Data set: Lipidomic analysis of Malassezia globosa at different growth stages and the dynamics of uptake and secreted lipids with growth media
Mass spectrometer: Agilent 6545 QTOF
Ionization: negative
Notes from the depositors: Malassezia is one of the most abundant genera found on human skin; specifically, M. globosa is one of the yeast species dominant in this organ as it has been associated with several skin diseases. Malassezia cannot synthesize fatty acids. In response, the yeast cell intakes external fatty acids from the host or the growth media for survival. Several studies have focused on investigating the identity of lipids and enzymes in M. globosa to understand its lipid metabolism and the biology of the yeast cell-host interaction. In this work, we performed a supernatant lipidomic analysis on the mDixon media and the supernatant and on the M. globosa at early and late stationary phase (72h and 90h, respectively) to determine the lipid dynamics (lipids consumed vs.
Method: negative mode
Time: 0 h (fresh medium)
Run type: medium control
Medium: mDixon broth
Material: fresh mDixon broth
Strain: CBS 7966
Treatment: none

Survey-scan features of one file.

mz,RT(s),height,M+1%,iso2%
446.320,1395,1.8e3,-,-
443.318,1395,1.0e3,-,-
104.000,1395,9.6e2,-,-
659.401,1395,2.5e3,-,-
428.307,1395,1.1e3,-,-
313.079,1395,2.5e3,-,-
304.051,1395,1.7e3,-,-
149.009,1395,1.1e3,-,-
233.009,1396,2.8e3,-,-
297.048,1396,2.7e3,-,-
428.272,1396,2.2e3,-,-
1677.392,1396,2.2e3,97,72
371.067,1396,2.1e3,-,-
289.059,1396,2.0e3,-,-
133.010,1396,1.9e3,-,-
104.021,1396,1.8e3,-,-
204.017,1396,1.7e3,-,-
129.021,1396,1.4e3,-,-
201.056,1396,1.3e3,-,-
298.049,1396,1.2e3,-,-
200.059,1396,1.2e3,-,-
1675.393,1396,1.2e3,-,-
399.294,1396,1.1e3,-,-
557.351,1396,1.1e3,-,-
217.053,1396,1.1e3,-,-
145.049,1396,2.8e3,-,-
265.052,1396,1.5e3,-,-
607.461,1396,1.5e3,49,-
203.000,1396,1.3e3,-,-
173.060,1396,1.3e3,-,-
272.984,1396,1.2e3,-,-
319.100,1396,1.2e3,-,-
529.464,1396,2.6e3,35,-
418.326,1396,2.0e3,38,-
414.311,1396,1.5e3,-,-
713.622,1396,1.5e3,66,-
305.048,1396,1.4e3,-,-
1603.372,1396,1.2e3,81,68
264.055,1396,1.0e3,-,-
169.833,1396,1.0e3,-,-
191.000,1397,2.8e3,-,-
144.052,1397,2.0e3,-,-
452.296,1397,2.0e3,-,-
275.057,1397,1.9e3,-,-
205.053,1397,1.8e3,-,-
274.060,1397,1.8e3,-,-
318.103,1397,1.3e3,-,-
297.245,1397,1.2e3,-,-
528.451,1397,1.1e3,-,-
165.001,1397,1.0e3,-,-
115.002,1397,2.3e3,-,-
313.218,1397,1.7e3,-,-
132.013,1397,1.6e3,-,-
260.008,1397,1.2e3,-,-
240.060,1397,1.0e3,-,-
415.314,1397,2.3e3,-,-
1676.392,1397,1.7e3,-,-
112.007,1397,1.3e3,-,-
431.301,1397,1.2e3,-,-
114.005,1397,1.1e3,-,-
567.383,1397,9.7e2,-,-
186.007,1398,2.3e3,-,-
190.004,1398,1.0e3,-,-
529.320,1398,1.3e3,-,-
567.380,1398,1.3e3,-,-
403.269,1398,1.0e3,-,-
232.012,1398,1.8e3,-,-
502.365,1398,1.5e3,-,-
557.370,1398,1.1e3,-,-
510.321,1398,9.8e2,-,-
289.108,1398,9.8e2,-,-
371.261,1398,9.6e2,-,-
487.363,1399,1.7e3,-,-
453.290,1399,2.3e3,-,-
413.309,1399,2.2e3,-,-
399.312,1399,1.7e3,-,-
462.314,1399,1.6e3,-,-
471.333,1399,1.0e3,-,-
500.366,1399,2.3e3,-,-
414.329,1399,1.3e3,-,-
118.996,1399,9.9e2,-,-
416.325,1400,2.2e3,-,-
527.450,1400,1.9e3,-,-
415.309,1400,1.8e3,-,-
430.305,1400,1.1e3,-,-
156.014,1400,1.1e3,-,-
461.329,1401,1.9e3,-,-
769.623,1401,1.1e3,-,-
218.032,1401,9.6e2,-,-
203.016,1401,1.2e3,-,-
129.001,1401,1.2e3,-,-
202.002,1401,1.0e3,-,-
444.321,1402,1.5e3,-,-
487.357,1402,1.4e3,-,-
134.865,1404,1.4e3,-,-
235.025,1405,1.1e3,-,-
1749.412,1405,2.1e3,-,-
1864.405,1406,2.2e3,114,94
1863.408,1406,1.2e3,-,-
186.956,1406,9.7e2,-,-
